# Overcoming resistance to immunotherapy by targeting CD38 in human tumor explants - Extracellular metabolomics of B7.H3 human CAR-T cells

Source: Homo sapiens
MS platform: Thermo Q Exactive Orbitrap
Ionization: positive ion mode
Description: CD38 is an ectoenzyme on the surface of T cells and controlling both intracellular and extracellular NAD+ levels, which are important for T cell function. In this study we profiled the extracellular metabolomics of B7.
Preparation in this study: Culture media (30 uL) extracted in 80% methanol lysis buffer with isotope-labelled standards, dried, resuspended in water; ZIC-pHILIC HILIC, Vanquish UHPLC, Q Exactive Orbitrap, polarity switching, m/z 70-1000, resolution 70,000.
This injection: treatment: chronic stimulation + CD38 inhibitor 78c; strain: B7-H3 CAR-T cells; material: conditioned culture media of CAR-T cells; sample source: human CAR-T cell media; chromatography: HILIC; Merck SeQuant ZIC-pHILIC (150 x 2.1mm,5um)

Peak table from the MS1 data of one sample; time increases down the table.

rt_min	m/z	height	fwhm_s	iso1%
9.40	202.082	4.4e5	9	-
9.40	180.113	4.2e5	14	-
9.40	168.066	4.1e5	6	-
9.40	238.119	3.4e5	29	-
9.42	290.085	1.4e6	11	-
9.42	728.854	5.6e5	17	-
9.42	904.324	5.3e5	7	-
9.42	72.081	4.9e5	20	-
9.42	211.108	4.8e5	38	-
9.42	112.112	3.8e5	22	-
9.44	74.024	1.7e6	10	-
9.44	261.144	9.0e5	9	-
9.44	199.108	3.9e5	13	-
9.46	157.061	1.3e6	10	-
9.48	88.039	2.4e6	10	-
9.48	134.058	1.5e6	9	-
9.48	342.140	1.2e6	15	-
9.48	287.084	5.0e5	8	-
9.48	298.040	4.6e5	11	-
9.48	245.161	3.7e5	8	-
9.48	174.088	3.7e5	25	-
9.50	231.098	1.2e6	14	-
9.50	176.103	9.1e5	8	-
9.50	167.082	5.9e5	74	-
9.50	269.106	5.3e5	13	-
9.50	181.097	3.8e5	9	-
9.50	179.082	3.4e5	38	-
9.52	445.093	9.2e5	11	-
9.52	299.135	6.6e5	21	-
9.52	171.017	6.2e5	9	-
9.52	204.134	3.4e5	10	-
9.54	177.025	1.5e6	15	-
9.54	219.134	1.0e6	12	-
9.54	199.072	7.5e5	12	-
9.54	189.087	4.4e5	24	-
9.54	261.000	4.3e5	13	-
9.54	476.092	4.0e5	8	-
9.54	295.096	3.8e5	8	-
9.55	86.060	1.9e6	16	-
9.55	285.069	6.3e5	10	-
